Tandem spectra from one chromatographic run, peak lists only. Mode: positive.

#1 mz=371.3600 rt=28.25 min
m/z	Rel. Int.
244.2591	999
260.2895	627
258.2688	540
243.2199	520
288.3107	499
274.3007	441
216.2088	405
161.1269	395
234.2801	347
230.2313	337
204.1985	333
147.0823	322
259.2696	317
135.0873	306
175.1059	297
190.1739	292
162.1232	282
215.2200	281
149.0751	274
203.1955	267
148.0849	253
176.1369	240

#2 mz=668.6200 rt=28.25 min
m/z	Rel. Int.
370.3499	999
371.3245	559
369.3674	365
651.7249	83
650.6727	39

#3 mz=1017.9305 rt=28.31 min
m/z	Rel. Int.
369.3238	999
649.5900	436
647.6032	233
493.4346	62
737.6898	56
565.4862	51
729.6292	44

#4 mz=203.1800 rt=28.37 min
m/z	Rel. Int.
147.0683	999
121.0751	796
143.0312	737
107.0367	473
161.0830	373
133.0617	365
175.2286	333
95.1106	246
109.1373	152
119.1300	114
135.1022	106
122.9757	45

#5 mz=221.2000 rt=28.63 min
m/z	Rel. Int.
203.0895	999
164.1395	482
137.0781	352
165.1577	285
174.9993	265
163.2134	258
204.1363	237
109.0425	234
136.1021	219
161.9975	182
192.9069	174
161.0000	141
177.1066	120
147.1211	115
151.1873	91
95.1198	87
123.1296	64
205.1763	58
184.9830	49
185.8562	37

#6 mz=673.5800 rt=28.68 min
m/z	Rel. Int.
303.1757	999
304.1967	714
305.2812	160
655.4927	74
656.6158	63
370.4000	40

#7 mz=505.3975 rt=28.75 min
m/z	Rel. Int.
496.8715	999
487.3447	884
488.3637	492
445.2817	477
497.5572	359
447.2195	246
428.3250	177
461.4202	153
469.3831	144
420.1768	127
393.0680	107
389.3563	106
448.2558	105
355.2331	98
431.1533	96
423.2188	94
329.3011	83
446.2893	83
459.3857	82
417.2619	81
471.1801	78
364.1411	78

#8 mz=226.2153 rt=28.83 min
m/z	Rel. Int.
167.1237	999
166.0802	749
100.0802	457
141.0974	325
150.1555	280
208.2390	261
209.1727	124
123.0468	116
168.1242	99
169.0619	73
154.1519	45
122.0276	35
184.2067	35
165.1472	31

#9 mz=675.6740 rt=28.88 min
m/z	Rel. Int.
306.2733	999
305.3080	902
307.2560	350
370.4565	60
369.4525	35

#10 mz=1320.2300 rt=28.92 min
m/z	Rel. Int.
1302.9827	999
1302.3677	488
1276.4055	287
1261.1599	284
671.7661	267
1267.6141	258
1269.1904	247
1262.3491	210
1283.9600	189
1068.0981	188
1197.8932	150
814.0811	149
435.4624	147
1230.4814	135
1102.4377	131
610.4379	131
1304.4579	130
588.7118	114
1177.2704	107
1258.0248	104
1303.6697	97
1266.1317	87

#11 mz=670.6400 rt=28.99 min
m/z	Rel. Int.
303.1923	999
370.3694	312
652.5839	256
653.5228	200
369.3934	152
371.4044	151
555.4305	92
610.4049	71
283.2668	59
397.3612	48
611.3619	45
612.5294	39
634.7847	33
414.3427	31
523.7665	30

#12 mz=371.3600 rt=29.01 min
m/z	Rel. Int.
244.1835	999
260.2183	682
258.2068	604
288.2786	500
259.2217	481
274.2463	478
243.1803	468
216.1458	464
204.1237	440
161.0835	388
162.0676	357
176.0994	355
190.1290	343
147.0443	339
230.1794	333
149.0607	333
203.1289	319
135.0432	310
220.1729	296
234.2193	296
189.1611	284
215.1356	283

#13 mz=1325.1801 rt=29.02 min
m/z	Rel. Int.
1307.3123	999
673.6169	741
1295.1523	672
1234.0054	658
674.7706	483
1279.0862	367
1285.4191	362
1313.1567	358
1250.3466	314
984.9334	301
1267.4651	298
1029.5305	269
1277.1154	253
1003.7222	233
930.8352	224
1212.1644	215
1040.7716	205
1035.6554	204
1237.8711	202
1151.3733	201
832.5997	199
923.9634	186

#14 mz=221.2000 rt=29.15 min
m/z	Rel. Int.
203.0906	999
193.0528	418
150.1788	322
204.2388	297
175.1322	291
161.1694	256
133.1607	235
179.0678	215
109.0969	192
121.9594	191
136.1773	184
121.0942	171
125.1105	137
123.1175	100
163.9990	99
177.1463	68
151.1833	61
185.1389	49
131.1268	48
119.1155	42
178.0975	37
85.1075	35

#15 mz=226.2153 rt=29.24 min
m/z	Rel. Int.
167.1526	999
166.0999	933
100.1058	353
141.0950	264
208.1867	210
150.0756	200
123.1064	83
209.2128	75
184.2146	66
168.0934	65
165.1573	63
122.0879	51
169.1954	47
127.1022	41

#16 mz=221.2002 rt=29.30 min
m/z	Rel. Int.
203.1367	999
161.0533	398
193.0654	273
136.0900	267
162.0065	215
179.2090	196
163.0776	170
164.0406	149
175.0993	134
180.0559	133
178.1885	107
133.0977	105
155.1024	95
121.0304	93
204.1160	89
151.1121	70
138.9268	69
125.1144	68
147.0693	51
109.1023	48
177.0563	41
165.0382	40

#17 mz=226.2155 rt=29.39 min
m/z	Rel. Int.
166.0792	999
167.1368	895
86.0888	420
100.0511	347
141.0885	246
208.1657	194
150.1835	191
209.1555	112
123.0382	76
122.1173	66
168.1521	61
169.1631	46

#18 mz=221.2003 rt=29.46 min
m/z	Rel. Int.
203.1497	999
161.0486	669
162.1373	428
175.1603	348
164.1616	215
204.2432	164
150.0936	140
112.8878	122
151.0375	119
178.1313	114
179.1921	89
185.1562	74
155.1589	73
123.1484	71
180.0695	57
99.9372	51
165.1981	45
103.1399	37
177.0571	35
111.1423	34
107.1021	34

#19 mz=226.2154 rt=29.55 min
m/z	Rel. Int.
166.0429	999
167.0921	897
86.0432	501
100.0342	406
141.0404	288
208.1143	223
150.1453	204
168.1369	88
184.1963	74
209.1360	71
123.0992	63
169.0764	55
72.0961	51
180.0177	41
155.1353	40

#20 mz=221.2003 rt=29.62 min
m/z	Rel. Int.
203.1031	999
179.0955	457
161.0916	434
162.0131	360
175.1038	359
164.1916	250
204.2268	225
136.1567	201
177.0004	140
185.1959	131
122.0297	108
133.0004	104
151.1416	97
163.0822	93
95.0088	72
121.0774	50
147.1619	48
139.0987	40
178.1120	39
85.0655	37
180.1425	37
123.0491	36

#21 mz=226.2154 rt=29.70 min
m/z	Rel. Int.
166.0256	999
167.0862	899
86.1036	468
100.0723	392
141.0227	259
208.1259	188
150.1124	161
209.1379	130
123.0587	110
168.0624	67
184.1081	56
165.0937	41
169.0297	40
155.1160	38
121.9993	36

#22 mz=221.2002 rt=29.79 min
m/z	Rel. Int.
203.1282	999
175.2264	510
161.0628	426
193.2115	269
179.0780	266
162.0005	252
136.1594	178
165.0947	167
125.1120	134
150.1905	122
155.1927	109
164.1844	87
109.0521	69
163.2004	65
160.1227	48
121.1282	47
185.0424	32
178.0970	31

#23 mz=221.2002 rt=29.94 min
m/z	Rel. Int.
203.2029	999
204.2072	292
179.1707	278
161.0895	236
161.9846	227
165.1481	187
164.1702	169
136.0780	136
162.9348	119
177.1672	111
175.1958	103
192.9669	76
95.0593	75
110.9467	70
185.1398	51
151.1875	50
151.9414	49
137.1457	41
180.0164	35
149.1315	35
141.1081	31

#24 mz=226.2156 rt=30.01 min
m/z	Rel. Int.
166.0770	999
167.1264	677
100.0836	380
141.0414	281
208.1642	165
150.0143	157
209.1337	92
123.0802	89
168.1222	46
165.0661	46
155.0683	42
184.1145	41
127.1700	34
122.0538	31
169.1573	30

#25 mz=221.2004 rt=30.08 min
m/z	Rel. Int.
203.1301	999
162.1052	476
160.9929	476
175.1768	289
163.1738	284
164.0887	278
193.1510	264
204.1725	259
179.2208	161
177.1239	133
136.1411	120
178.1417	87
109.0712	84
151.1357	72
165.0654	70
139.1654	64
187.0891	62
150.1950	61
133.1659	55
104.1040	50
186.0286	46
185.1828	42

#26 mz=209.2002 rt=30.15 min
m/z	Rel. Int.
191.0470	999
182.1231	779
148.9311	774
167.0929	514
152.0742	505
100.0113	304
139.0507	292
192.0718	181
124.0306	177
152.9912	167
181.1347	60
163.1358	59
150.1306	53
165.1347	52
138.1029	48
173.0852	34

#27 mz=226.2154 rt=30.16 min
m/z	Rel. Int.
166.0478	999
167.1076	833
86.0926	327
99.9766	316
141.0807	213
208.1559	173
150.0543	115
165.1800	80
123.0931	79
168.1475	78
209.1333	78
184.1072	46
169.1433	38
127.0581	35

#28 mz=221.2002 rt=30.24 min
m/z	Rel. Int.
203.1886	999
175.1277	414
160.9938	324
204.0112	274
193.1509	165
162.0123	155
151.0588	153
179.1389	141
165.1595	140
122.1000	119
163.0910	91
150.0625	80
185.0235	76
109.0292	74
164.1274	71
136.1423	62
159.0695	56
138.0965	52
105.1077	45
125.0124	44
135.1785	41
149.1215	41

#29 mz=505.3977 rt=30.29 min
m/z	Rel. Int.
497.0563	999
487.3842	626
447.2518	331
445.2189	295
488.4350	291
417.3334	110
469.3160	104
329.3956	102
470.3003	94
420.1868	86
387.3844	80
446.3764	78
443.2603	74
362.2295	66
463.2413	64
349.3769	62
423.1738	61
420.9582	60
459.3645	56
386.2366	55
461.4605	55
477.5106	53

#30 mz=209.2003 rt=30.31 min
m/z	Rel. Int.
191.0440	999
182.1786	666
148.9863	564
167.1056	418
152.0610	338
139.0216	328
192.1506	267
166.1788	166
153.1104	131
150.9072	116
124.1477	110
163.0181	109
181.2020	84
165.2042	49
173.1176	47
138.0663	44
135.0701	31

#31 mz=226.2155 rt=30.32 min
m/z	Rel. Int.
166.0207	999
167.0942	579
86.0943	407
100.0674	328
141.0772	298
208.0971	133
150.1148	115
209.1936	93
123.0511	64
184.1385	60
72.0883	54
165.0613	53
168.1585	50
169.1364	49

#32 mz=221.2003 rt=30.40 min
m/z	Rel. Int.
203.1530	999
161.1632	664
179.1531	498
162.0596	374
204.2042	310
164.1040	308
150.1799	284
175.0928	283
163.0246	258
193.1532	210
165.1369	178
179.8589	119
133.0930	114
159.1541	110
185.1808	99
178.1685	89
81.0744	73
149.0001	60
113.9161	60
136.1534	59
205.1068	54
110.9381	48

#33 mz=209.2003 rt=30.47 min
m/z	Rel. Int.
191.0909	999
182.1237	828
148.9650	819
166.9727	655
152.0631	454
192.1616	304
139.0105	263
100.0337	236
124.0243	211
166.1470	137
153.1007	115
181.0569	110
163.0571	108
151.0835	92
110.0362	62
132.9432	45
149.9885	44
121.0034	37
173.1259	33
165.0378	32

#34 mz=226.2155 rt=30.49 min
m/z	Rel. Int.
166.0838	999
167.1233	727
86.0903	349
100.1055	273
140.9975	227
208.1266	126
150.0771	120
209.1173	97
123.1524	80
168.1790	69
184.1943	57
165.1523	49
155.1663	34

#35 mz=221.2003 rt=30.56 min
m/z	Rel. Int.
203.1992	999
161.9646	253
160.9721	250
177.0921	184
175.1059	170
179.1136	153
204.1348	142
135.9803	139
163.0239	130
164.1585	110
151.1778	85
180.1378	83
150.1831	81
193.0481	70
113.0553	67
109.1203	65
185.1712	61
143.1009	50
135.1032	34

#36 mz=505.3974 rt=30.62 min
m/z	Rel. Int.
497.0826	999
505.3912	960
487.3715	765
488.2939	333
445.1932	294
447.1625	232
329.3159	187
463.5644	85
419.9327	82
469.3569	74
285.1541	74
333.2214	64
423.9892	61
253.0667	58
448.2416	58
299.1366	57
437.8820	56
379.0589	56
446.2015	56
443.2379	54
406.4771	54
370.7932	53

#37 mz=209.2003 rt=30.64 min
m/z	Rel. Int.
191.0261	999
148.9789	900
182.1688	734
167.1097	512
152.1117	425
139.1070	301
192.2401	276
100.0367	243
124.1670	163
153.1630	158
163.0885	130
151.1558	89
166.1766	89
125.0998	71
109.1440	52
149.9235	52
173.0596	50
177.1149	42
126.0534	39
138.1752	36
113.0735	32

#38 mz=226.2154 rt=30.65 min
m/z	Rel. Int.
166.0431	999
167.0748	616
86.1070	366
100.0503	306
141.0846	193
208.1020	163
150.0381	142
123.0718	71
209.1762	63
165.1705	62
168.1099	55
72.0833	45
184.1327	42
169.1065	36
180.1023	35

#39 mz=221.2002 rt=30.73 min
m/z	Rel. Int.
203.1844	999
161.0446	467
204.0846	273
161.9250	246
136.1221	235
175.1211	233
179.0525	224
163.2130	171
150.1348	168
151.1743	149
135.1379	121
179.9973	104
121.0979	93
189.2377	92
112.9410	89
133.1572	76
193.2038	69
178.1557	68
165.1922	68
111.0536	63
122.0555	55
125.0793	50

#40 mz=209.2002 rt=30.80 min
m/z	Rel. Int.
191.0618	999
149.0904	809
182.1222	809
167.1312	468
152.1271	362
139.0895	360
100.1187	275
192.1547	265
124.0507	178
153.1074	170
163.0814	80
166.1950	63
121.0693	54
95.0871	53
99.0972	51
110.0849	47
125.0783	47
112.1373	42
135.1325	37

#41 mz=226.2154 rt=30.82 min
m/z	Rel. Int.
166.0251	999
167.0680	692
100.0922	336
141.0052	243
208.0934	157
150.0347	138
209.1588	115
123.0812	75
168.0981	54
184.2089	40
122.0806	40
169.1524	30

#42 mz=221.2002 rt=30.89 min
m/z	Rel. Int.
203.2251	999
175.1278	617
161.1067	421
163.0589	324
164.1705	305
179.1857	258
193.0912	254
162.0601	184
204.1427	177
144.9503	111
149.1660	105
165.1773	91
135.1501	91
136.0979	75
138.1707	75
111.0891	71
121.1049	53
180.0158	51
151.1152	48
125.0030	48
172.2101	44
95.1208	42

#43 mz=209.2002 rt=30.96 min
m/z	Rel. Int.
190.9727	999
182.1796	721
148.9030	554
166.9937	335
139.0607	331
152.0391	257
192.0638	255
153.1690	143
124.1313	97
163.0431	67
151.0895	61
166.1603	61
181.0946	56
137.0303	48
121.0649	44
135.0991	42
138.0951	36
110.0916	33

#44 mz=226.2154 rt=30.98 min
m/z	Rel. Int.
166.0871	999
167.1554	574
86.1208	313
100.0697	290
141.1786	235
208.1620	133
150.1129	113
165.0811	70
123.0631	67
72.0802	39
184.1918	38

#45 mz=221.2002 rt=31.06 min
m/z	Rel. Int.
203.1359	999
175.1564	402
178.9726	296
163.1204	247
160.9901	228
164.0888	220
177.1705	211
204.2577	195
165.0921	155
121.0469	147
150.0972	139
133.0487	132
185.1741	111
187.9498	103
136.1713	92
159.1269	90
180.0655	87
118.9559	78
137.0778	74
108.9862	74
193.1078	72
206.2454	68

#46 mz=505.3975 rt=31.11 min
m/z	Rel. Int.
496.7951	999
487.3348	849
445.0667	699
497.4541	458
488.2773	433
447.1832	368
420.0428	282
463.2178	246
423.1164	181
446.2852	143
469.3651	136
421.0404	134
417.1342	129
431.2275	122
448.1933	120
459.4301	116
386.9836	111
329.1487	107
321.3389	104
182.9673	104
297.2257	99
331.1980	96

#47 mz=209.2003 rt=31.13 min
m/z	Rel. Int.
191.1568	999
148.9884	783
182.1396	757
167.0827	407
152.1058	377
139.1077	263
100.0606	239
153.1738	165
124.0603	111
163.0615	100
189.9965	61
181.1840	59
173.1670	48
135.1308	47
177.1772	45
137.1024	45
111.0801	42
151.0683	37
150.0445	37
113.1456	31
147.1673	30

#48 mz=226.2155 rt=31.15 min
m/z	Rel. Int.
166.0587	999
167.1225	685
86.0684	353
100.0885	317
141.0994	202
150.0707	171
208.1530	137
209.1739	110
123.0732	89
168.1548	71
165.0793	46
184.2134	40

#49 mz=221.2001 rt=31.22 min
m/z	Rel. Int.
203.1307	999
162.0112	286
175.0931	244
193.0955	243
161.0492	223
179.0569	185
163.0203	147
137.0341	124
204.1367	118
150.1477	104
180.0147	94
121.0248	55
164.1971	53
121.9656	52
133.0472	51
118.0808	48
192.1257	45
136.0439	44
177.0990	42
165.1285	39
147.0317	39
109.0883	36

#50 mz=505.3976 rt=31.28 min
m/z	Rel. Int.
497.0106	999
487.3710	880
445.2605	479
488.3934	325
447.2777	299
423.1510	152
420.1004	142
469.3172	111
391.1002	111
253.0385	107
421.0630	104
431.1428	93
399.4147	81
459.2157	79
443.2850	70
470.2108	70
461.2979	62
387.9923	60
392.4527	60
489.1328	60
329.2973	59
446.2729	58

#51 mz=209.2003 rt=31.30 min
m/z	Rel. Int.
191.1141	999
148.9769	933
182.1935	832
152.0615	450
166.9942	383
139.1031	316
192.0988	239
153.1821	203
100.0201	193
181.2299	110
173.1316	83
124.1503	79
163.1205	75
151.1730	69
110.1136	68
121.0297	59
168.0260	57
125.1337	56
113.0564	40
177.1585	38
135.1068	31

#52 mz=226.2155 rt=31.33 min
m/z	Rel. Int.
166.0149	999
167.1124	676
86.0797	399
100.1303	323
141.0482	241
150.0532	170
208.1198	145
209.1165	97
123.0982	75
168.0435	59
184.2076	58
140.0656	36
136.1348	33

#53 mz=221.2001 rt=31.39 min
m/z	Rel. Int.
203.0944	999
161.0707	668
162.1344	468
164.1353	393
204.1174	335
175.0616	330
162.9268	286
165.0607	245
136.1377	232
133.0165	213
192.9073	162
179.1419	155
124.9421	153
122.0901	119
177.1263	108
109.0078	97
150.1627	75
145.0190	67
137.1045	57
93.9919	56
112.9364	56
160.1058	55

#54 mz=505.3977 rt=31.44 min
m/z	Rel. Int.
505.4046	999
496.7725	628
487.3745	561
488.2901	308
497.4194	306
445.2342	296
447.2183	271
420.0534	176
462.9721	155
486.6608	135
375.1635	108
446.1826	101
421.1064	100
252.9614	92
371.0604	84
423.1296	83
424.0382	83
329.1541	78
357.2947	77
399.2513	68
389.0312	64
417.2000	60

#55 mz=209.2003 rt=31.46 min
m/z	Rel. Int.
191.0186	999
148.9647	831
182.2267	657
167.0123	479
152.0753	387
139.0471	255
100.1390	191
153.1473	181
192.2376	164
181.1175	116
124.0135	116
166.1926	84
138.0916	46
151.0376	43
163.1721	41
165.0347	40
83.1064	39
168.0552	37
110.1168	37
150.1128	35

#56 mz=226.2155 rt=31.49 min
m/z	Rel. Int.
166.0336	999
167.0721	708
86.1040	351
100.0305	330
141.0295	197
208.0656	169
150.1075	106
164.9287	90
184.1424	73
209.1821	72
123.0733	56
168.0792	46
155.1416	34

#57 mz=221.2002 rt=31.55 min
m/z	Rel. Int.
203.2196	999
161.0551	899
175.1433	622
161.9839	547
163.0986	528
164.0324	474
204.2466	440
164.9633	363
193.1854	305
122.0819	189
150.1407	186
180.1241	177
136.1278	157
111.0406	154
121.1229	152
137.0177	150
134.1613	119
152.0920	83
151.1352	65
123.0762	64
125.0741	63
131.0241	61

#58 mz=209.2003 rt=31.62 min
m/z	Rel. Int.
191.0007	999
149.0653	917
182.1889	673
167.1214	489
139.1057	315
152.0457	296
192.1239	247
153.0743	192
110.1349	105
163.1206	102
168.0459	82
150.9783	44
138.1627	43
121.0662	33
99.1119	33
173.1199	30

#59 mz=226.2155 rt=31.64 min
m/z	Rel. Int.
166.0510	999
167.0931	550
100.0615	257
141.1032	223
208.1404	194
150.0661	133
165.0400	79
168.0349	62
123.0725	60
209.1698	49
169.1236	48
127.0802	44

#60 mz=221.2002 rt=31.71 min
m/z	Rel. Int.
203.0912	999
175.0728	492
161.0202	326
179.1670	280
204.1268	231
162.9570	219
162.0366	215
136.1135	202
165.0395	165
180.0588	128
125.0683	88
155.0968	63
178.1443	56
177.0500	55
105.0184	54
149.8744	51
185.0954	45
95.1266	43
114.0914	41
123.0022	37
141.0096	35
189.0103	33

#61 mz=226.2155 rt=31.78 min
m/z	Rel. Int.
166.0143	999
167.0638	566
86.0550	306
100.0500	281
141.0206	191
208.1787	160
150.0679	149
123.0226	70
168.0609	68
209.1378	57
184.0487	50
72.0703	35
121.9924	33
169.0826	33

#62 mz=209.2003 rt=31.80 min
m/z	Rel. Int.
191.0305	999
148.9929	816
182.1106	760
167.0105	412
152.0884	384
139.0237	258
192.1702	246
153.1066	212
123.9985	187
100.1119	147
166.0731	139
163.0246	135
125.1132	88
151.0326	82
181.2095	82
110.1337	33
121.0563	32
167.9509	31

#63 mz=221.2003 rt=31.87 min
m/z	Rel. Int.
203.0709	999
161.0437	383
175.1239	353
204.1494	298
136.0899	236
179.0615	209
162.0044	191
164.1298	177
193.1641	165
185.0935	156
163.0207	155
151.1404	155
150.1893	102
165.0383	97
137.0866	97
177.0838	87
180.0353	72
145.1772	65
82.1156	52
111.0375	48
157.0257	48
85.9986	37

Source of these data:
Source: Homo sapiens
Mass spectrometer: LTQ Velos ETD
Sample: clinical group: undiagnosed disease network participant (proband or relative); material: blood plasma; method: LC-MS/MS lipidomics positive mode
Dataset: Undiagnosed Disease Network Study Results, Plasma lipidomics and metabolomics
Accession: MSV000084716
